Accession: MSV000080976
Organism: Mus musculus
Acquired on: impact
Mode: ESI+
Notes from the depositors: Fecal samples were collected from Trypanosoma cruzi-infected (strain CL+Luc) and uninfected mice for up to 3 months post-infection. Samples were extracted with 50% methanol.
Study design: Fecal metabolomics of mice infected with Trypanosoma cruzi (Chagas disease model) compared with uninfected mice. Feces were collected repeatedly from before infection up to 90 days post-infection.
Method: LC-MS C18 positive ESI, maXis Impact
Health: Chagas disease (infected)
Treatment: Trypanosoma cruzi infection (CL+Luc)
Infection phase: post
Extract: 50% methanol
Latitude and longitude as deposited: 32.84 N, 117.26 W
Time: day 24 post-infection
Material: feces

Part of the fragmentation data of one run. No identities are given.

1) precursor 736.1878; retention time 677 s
[117.0962,903]; [175.1375,741]; [233.1796,643]; [380.2512,649]; [389.2534,795]; [395.2564,741]; [409.2705,920]; [419.2631,674]; [424.2770,913]; [438.2919,915]; [447.2946,1000]; [453.2950,943]; [467.3115,793]; [477.3093,640]; [482.3177,924]; [482.8190,555]; [496.3330,786]; [505.3389,677]; [511.3368,810]; [535.3474,561]; [540.3604,873]; [569.3809,604]; [621.4203,766]; [651.4296,631]; [679.4645,845]; [686.8073,583]; [687.1418,779]; [709.4748,771]

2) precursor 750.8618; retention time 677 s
[99.0860,455]; [117.0964,614]; [157.1270,479]; [175.1379,691]; [380.2497,491]; [389.2560,634]; [405.2488,482]; [409.2699,726]; [417.2697,727]; [438.2903,803]; [446.2862,1000]; [447.2947,971]; [463.2899,462]; [467.3127,731]; [475.3077,778]; [475.8116,521]; [496.3300,558]; [504.3304,825]; [504.8331,476]; [505.3342,887]; [525.3560,470]; [533.3502,700]; [562.3707,553]; [563.3776,711]; [621.4213,618]; [679.4611,705]; [695.4557,494]; [737.5028,688]

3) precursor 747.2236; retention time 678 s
[99.0860,494]; [117.0968,1000]; [157.1267,477]; [175.1380,884]; [233.1782,479]; [380.2499,538]; [388.2464,597]; [389.2546,701]; [405.2505,649]; [409.2707,577]; [417.2670,928]; [438.2917,583]; [446.2874,640]; [447.2948,896]; [463.2898,515]; [467.3106,757]; [475.3090,828]; [496.3325,585]; [504.3296,720]; [505.3363,809]; [533.3503,614]; [562.3708,525]; [563.3765,801]; [621.4208,695]; [637.4138,544]; [679.4630,905]; [695.4579,580]; [737.5024,833]

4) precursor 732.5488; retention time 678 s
[117.0966,1000]; [157.1269,550]; [175.1378,729]; [380.2502,463]; [389.2545,572]; [395.2556,549]; [409.2710,561]; [419.2645,625]; [424.2776,580]; [438.2919,720]; [447.2972,787]; [453.2980,664]; [453.7981,422]; [467.3121,689]; [477.3053,618]; [482.3166,837]; [496.3326,519]; [505.3369,604]; [511.3389,745]; [535.3485,449]; [540.3604,488]; [563.3795,542]; [621.4227,717]; [651.4305,498]; [679.4623,684]; [686.8062,488]; [687.1416,547]; [709.4717,683]

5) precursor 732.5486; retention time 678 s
[99.0862,456]; [117.0963,1000]; [175.1381,616]; [233.1790,408]; [389.2524,486]; [395.2556,475]; [409.2713,486]; [419.2620,511]; [424.2756,764]; [438.2899,675]; [447.2929,735]; [453.2968,850]; [467.3122,591]; [477.3045,439]; [482.3185,660]; [496.3316,451]; [505.3356,745]; [511.3359,636]; [511.8383,366]; [535.3479,445]; [540.3585,556]; [563.3779,602]; [621.4193,577]; [651.4291,479]; [679.4611,634]; [686.8016,390]; [687.1441,364]; [709.4702,455]

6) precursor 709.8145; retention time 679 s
[175.1376,36]; [686.8043,918]; [687.1398,1000]; [687.4733,640]; [687.8068,341]; [688.1414,123]; [706.1509,221]; [706.4846,262]; [706.8170,178]; [707.1564,92]; [707.4766,79]; [707.7250,57]; [707.9667,52]; [708.2199,35]

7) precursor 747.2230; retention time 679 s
[99.0859,552]; [117.0966,1000]; [175.1366,913]; [186.1283,552]; [233.1789,557]; [380.2494,741]; [388.2489,656]; [389.2554,735]; [405.2476,600]; [409.2702,746]; [417.2666,507]; [438.2911,630]; [446.2860,886]; [447.2952,899]; [463.2881,509]; [467.3105,575]; [475.3112,664]; [496.3332,563]; [504.3298,821]; [505.3372,731]; [533.3499,790]; [563.3781,578]; [621.4213,708]; [679.4611,754]; [687.4713,531]; [695.4594,665]; [721.1600,596]; [737.5045,775]

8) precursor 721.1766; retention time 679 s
[99.0865,525]; [117.0964,1000]; [157.1276,510]; [175.1379,629]; [313.1992,483]; [375.2365,513]; [389.2552,593]; [402.2641,522]; [409.2695,584]; [431.2818,693]; [433.2789,677]; [438.2930,795]; [447.2962,888]; [460.3042,754]; [467.3114,631]; [489.3240,739]; [491.3214,522]; [496.3329,622]; [505.3333,811]; [518.3459,588]; [549.3657,497]; [563.3792,803]; [607.4061,485]; [621.4189,734]; [665.4491,546]; [679.4636,672]; [701.4794,623]; [701.8171,823]

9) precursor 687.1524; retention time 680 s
[117.0966,528]; [175.1381,362]; [186.1295,328]; [233.1790,254]; [313.2029,282]; [331.2131,256]; [351.2294,329]; [371.2446,293]; [380.2505,631]; [389.2542,731]; [409.2720,780]; [409.7729,355]; [438.2919,959]; [438.7932,404]; [447.2966,1000]; [467.3121,831]; [467.8146,429]; [496.3332,724]; [496.8347,443]; [505.3378,836]; [525.3555,544]; [525.8566,300]; [554.3762,364]; [563.3790,729]; [621.4208,841]; [622.4227,307]; [679.4632,981]; [680.4674,407]

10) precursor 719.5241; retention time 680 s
[99.0860,587]; [117.0973,936]; [175.1378,867]; [375.2410,500]; [389.2536,707]; [402.2635,546]; [409.2702,684]; [431.2818,681]; [433.2806,896]; [438.2927,637]; [447.2953,991]; [460.3054,542]; [467.3136,714]; [467.8159,566]; [489.3246,714]; [491.3220,832]; [496.3380,595]; [505.3368,819]; [518.3489,508]; [549.3622,642]; [563.3805,796]; [607.4062,707]; [621.4181,780]; [665.4462,762]; [679.4622,827]; [716.1610,603]; [716.4932,1000]; [716.8210,510]

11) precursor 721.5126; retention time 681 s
[117.0971,995]; [175.1373,697]; [233.1797,559]; [373.2402,665]; [380.2494,724]; [389.2544,639]; [402.2637,682]; [409.2694,699]; [431.2839,808]; [433.2805,732]; [438.2919,915]; [447.2971,667]; [460.3069,1000]; [460.8083,479]; [467.3120,912]; [467.8136,501]; [489.3251,807]; [491.3237,667]; [496.3337,818]; [505.3377,796]; [518.3480,687]; [525.3547,495]; [549.3633,485]; [563.3811,638]; [607.4030,482]; [621.4213,855]; [665.4480,728]; [679.4619,861]

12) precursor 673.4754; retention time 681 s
[87.0508,485]; [108.0919,747]; [115.0808,644]; [117.0966,1000]; [133.0926,306]; [137.1112,340]; [144.0831,204]; [157.1269,457]; [166.1340,320]; [175.1386,891]; [186.1291,282]; [195.1535,217]; [233.1788,553]; [331.2120,249]; [381.2391,281]; [389.2498,302]; [410.2620,289]; [417.2641,250]; [447.2979,618]; [490.3161,214]; [505.3388,915]; [511.3357,288]; [527.3357,219]; [563.3768,529]; [620.4119,214]; [621.4207,606]; [652.9347,212]; [670.4518,305]

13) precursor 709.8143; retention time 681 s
[117.0967,42]; [438.2943,38]; [447.2942,31]; [563.3825,35]; [686.8073,719]; [687.1427,829]; [687.4771,501]; [687.8113,292]; [688.1445,87]; [688.4789,34]; [706.1534,653]; [706.4877,1000]; [706.8226,652]; [707.1550,346]; [707.4854,170]; [707.7219,68]; [707.9750,38]; [708.2224,40]

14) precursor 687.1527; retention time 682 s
[117.0967,533]; [175.1384,380]; [186.1301,334]; [313.2034,325]; [331.2145,286]; [351.2292,349]; [371.2450,322]; [380.2507,595]; [389.2545,834]; [409.2716,758]; [409.7717,394]; [438.2916,903]; [438.7943,377]; [447.2974,925]; [448.3001,286]; [467.3126,917]; [467.8149,388]; [496.3340,703]; [496.8362,392]; [505.3378,840]; [506.3412,252]; [525.3550,534]; [525.8581,309]; [554.3748,373]; [563.3798,783]; [621.4208,866]; [679.4635,1000]; [680.4672,344]

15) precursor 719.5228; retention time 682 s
[115.0819,466]; [117.0965,1000]; [157.1266,509]; [175.1381,787]; [186.1296,456]; [233.1798,552]; [373.2439,548]; [389.2543,696]; [402.2621,573]; [409.2719,659]; [431.2844,694]; [433.2807,755]; [438.2932,675]; [447.2953,961]; [460.3048,729]; [467.3119,752]; [489.3275,510]; [491.3218,641]; [496.3335,612]; [505.3377,620]; [518.3475,633]; [547.3671,442]; [549.3633,540]; [563.3790,616]; [607.4048,533]; [621.4195,664]; [665.4474,616]; [679.4626,811]

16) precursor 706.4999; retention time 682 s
[117.0969,315]; [175.1393,161]; [186.1295,151]; [233.1798,138]; [380.2510,213]; [389.2532,291]; [409.2708,332]; [438.2911,351]; [438.7943,172]; [447.2968,345]; [467.3152,246]; [467.8146,156]; [496.3347,247]; [496.8382,175]; [505.3395,305]; [525.3535,244]; [554.3745,134]; [563.3804,298]; [621.4219,299]; [679.4628,337]; [680.4635,136]; [686.8080,890]; [687.1428,1000]; [687.4756,615]; [687.8046,217]; [702.9803,144]; [703.2307,139]; [703.4798,166]

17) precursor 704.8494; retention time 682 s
[117.0963,147]; [175.1373,190]; [186.1287,138]; [351.2309,122]; [380.2516,116]; [389.2543,200]; [409.2737,212]; [409.7737,106]; [438.2922,247]; [447.2943,310]; [467.3145,226]; [467.8170,107]; [496.3340,137]; [505.3360,224]; [525.3522,106]; [563.3795,212]; [621.4235,284]; [679.4609,197]; [686.8045,415]; [687.1412,291]; [687.4778,155]; [701.4825,581]; [701.8171,1000]; [702.1513,657]; [702.4871,298]; [702.8127,111]; [702.9770,113]; [703.2328,153]

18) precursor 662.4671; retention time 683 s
[89.0660,343]; [117.0967,1000]; [133.0912,608]; [175.1379,365]; [381.2373,456]; [388.2476,343]; [389.2515,331]; [403.2473,351]; [409.2702,315]; [417.2700,554]; [424.2787,338]; [446.2871,479]; [447.2905,400]; [475.3053,588]; [482.3148,374]; [497.3267,466]; [505.3335,397]; [511.3387,348]; [526.3452,381]; [533.3505,389]; [541.3500,329]; [548.3547,337]; [555.3703,366]; [563.3800,459]; [570.3852,335]; [599.4024,389]; [621.4157,515]; [635.4120,343]

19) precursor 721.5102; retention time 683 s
[117.0965,879]; [175.1382,662]; [373.2407,581]; [375.2369,607]; [380.2491,596]; [389.2538,722]; [402.2624,783]; [409.2707,788]; [431.2832,947]; [431.7854,578]; [433.2810,776]; [438.2913,961]; [447.2945,1000]; [460.3049,956]; [467.3142,918]; [489.3249,913]; [491.3214,632]; [496.3332,629]; [505.3380,692]; [518.3466,761]; [525.3546,543]; [547.3640,653]; [549.3639,561]; [563.3802,645]; [607.4073,600]; [621.4204,818]; [665.4456,818]; [679.4626,729]

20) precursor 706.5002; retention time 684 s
[117.0968,554]; [157.1094,276]; [175.1391,421]; [186.1288,301]; [233.1803,320]; [371.2430,283]; [380.2493,654]; [389.2551,580]; [409.2715,791]; [409.7743,407]; [438.2912,794]; [438.7916,381]; [447.2943,806]; [467.3117,623]; [467.8167,412]; [496.3337,751]; [496.8343,379]; [505.3379,645]; [525.3535,468]; [554.3761,299]; [563.3786,605]; [621.4208,643]; [622.4203,284]; [679.4620,834]; [680.4637,305]; [686.8062,1000]; [687.1387,995]; [687.4717,596]

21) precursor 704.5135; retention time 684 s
[117.0960,469]; [157.1275,290]; [175.1370,511]; [186.1285,309]; [233.1790,352]; [380.2504,451]; [389.2565,520]; [409.2718,649]; [409.7708,278]; [438.2910,568]; [438.7950,328]; [447.2958,714]; [467.3128,505]; [467.8165,391]; [496.3333,539]; [496.8368,283]; [505.3360,687]; [525.3544,323]; [525.8549,254]; [554.3771,312]; [563.3816,557]; [621.4198,562]; [679.4645,705]; [686.8068,285]; [701.4824,886]; [701.8173,1000]; [702.1490,653]; [702.4838,396]

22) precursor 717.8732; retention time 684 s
[117.0963,699]; [157.1276,508]; [175.1383,657]; [373.2399,473]; [375.2369,471]; [380.2505,580]; [389.2546,549]; [402.2625,584]; [409.2707,739]; [431.2823,1000]; [433.2795,737]; [438.2904,727]; [447.2953,790]; [460.3050,916]; [467.3130,758]; [489.3247,815]; [489.8265,495]; [491.3222,587]; [496.3331,737]; [505.3358,642]; [518.3447,548]; [547.3663,421]; [549.3638,498]; [563.3763,584]; [607.4039,491]; [621.4205,569]; [665.4438,551]; [679.4603,650]

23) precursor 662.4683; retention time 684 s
[89.0652,727]; [115.0803,569]; [117.0965,1000]; [133.0910,690]; [157.1274,651]; [374.2291,569]; [389.2509,718]; [395.2558,789]; [396.2513,688]; [424.2784,614]; [432.2761,566]; [433.2791,662]; [446.2894,561]; [447.2965,701]; [453.2989,631]; [467.3113,676]; [490.3190,665]; [496.3344,637]; [505.3324,586]; [511.3369,645]; [512.3348,673]; [526.3455,589]; [533.3516,690]; [535.3492,608]; [548.8615,563]; [555.3685,572]; [563.3803,594]; [599.3932,780]

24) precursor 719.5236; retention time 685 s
[117.0958,1000]; [157.1268,482]; [175.1372,618]; [233.1776,438]; [373.2407,494]; [375.2369,519]; [380.2486,472]; [389.2524,599]; [402.2612,576]; [409.2683,746]; [431.2816,874]; [433.2790,734]; [438.2899,700]; [447.2939,856]; [460.3024,810]; [467.3119,739]; [489.3211,827]; [491.3207,684]; [496.3308,524]; [505.3351,758]; [518.3445,587]; [525.3535,440]; [549.3602,596]; [563.3757,750]; [607.4018,594]; [621.4183,704]; [665.4450,570]; [679.4597,724]

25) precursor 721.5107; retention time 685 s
[117.0964,830]; [175.1374,574]; [375.2369,610]; [380.2492,667]; [389.2533,543]; [402.2607,693]; [409.2697,785]; [431.2818,978]; [433.2785,768]; [438.2902,821]; [447.2939,852]; [460.3033,1000]; [460.8041,563]; [467.3112,844]; [467.8129,484]; [489.3219,993]; [491.3188,498]; [496.3327,753]; [505.3351,654]; [518.3425,640]; [525.3521,540]; [547.3647,541]; [549.3635,490]; [563.3774,649]; [607.4005,565]; [621.4190,700]; [665.4418,636]; [679.4612,902]

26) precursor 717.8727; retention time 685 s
[117.0957,826]; [175.1374,649]; [373.2402,524]; [375.2375,600]; [380.2484,569]; [389.2541,649]; [402.2620,650]; [409.2693,650]; [431.2822,1000]; [433.2778,746]; [438.2910,885]; [447.2948,887]; [460.3036,841]; [467.3109,744]; [489.3221,782]; [491.3204,605]; [496.3339,644]; [505.3353,704]; [518.3441,678]; [525.3519,517]; [547.3630,586]; [549.3606,507]; [554.3738,456]; [563.3778,596]; [607.4019,633]; [621.4202,702]; [665.4460,772]; [679.4605,698]

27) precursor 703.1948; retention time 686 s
[117.0958,570]; [157.1096,260]; [157.1258,290]; [175.1381,489]; [186.1281,325]; [233.1775,318]; [351.2288,266]; [371.2430,260]; [380.2478,463]; [389.2526,728]; [409.2691,787]; [409.7723,336]; [438.2900,1000]; [438.7920,338]; [447.2946,882]; [467.3111,842]; [467.8108,408]; [496.3310,749]; [496.8321,422]; [505.3359,807]; [525.3517,535]; [525.8551,289]; [554.3745,385]; [563.3783,702]; [621.4185,683]; [679.4605,803]; [680.4670,314]; [701.4775,351]

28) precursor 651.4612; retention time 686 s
[89.0656,569]; [133.0895,633]; [175.1376,575]; [377.2170,593]; [417.2687,867]; [425.2628,877]; [439.2826,697]; [453.2945,1000]; [454.2831,638]; [468.3004,660]; [475.3086,644]; [482.3118,620]; [490.3170,721]; [504.3358,771]; [519.3326,585]; [526.3398,755]; [533.3464,649]; [548.3545,854]; [555.3601,923]; [562.8708,569]; [563.3701,599]; [569.3812,609]; [570.3726,651]; [577.3811,649]; [599.3870,601]; [648.4363,891]; [649.1837,691]; [649.4321,925]

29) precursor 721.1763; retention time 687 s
[117.0959,971]; [175.1370,638]; [373.2406,536]; [375.2368,614]; [380.2485,611]; [389.2529,740]; [402.2627,765]; [409.2689,876]; [431.2816,962]; [433.2789,786]; [438.2895,885]; [447.2944,892]; [460.3035,1000]; [460.8047,488]; [467.3104,970]; [489.3218,761]; [491.3186,722]; [496.3320,706]; [505.3348,952]; [518.3439,705]; [525.3523,544]; [547.3630,520]; [549.3610,595]; [563.3748,638]; [607.4019,606]; [621.4190,710]; [665.4438,800]; [679.4592,807]

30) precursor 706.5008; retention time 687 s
[117.0961,587]; [175.1371,425]; [186.1269,349]; [233.1785,265]; [313.2032,326]; [331.2103,270]; [351.2267,350]; [371.2437,294]; [380.2479,651]; [389.2528,641]; [409.2697,834]; [409.7713,332]; [438.2900,1000]; [438.7903,421]; [447.2941,975]; [467.3102,989]; [467.8127,467]; [496.3309,714]; [496.8340,411]; [505.3350,820]; [525.3498,578]; [525.8533,378]; [554.3718,386]; [554.8740,268]; [563.3757,803]; [621.4189,762]; [679.4602,911]; [680.4625,311]
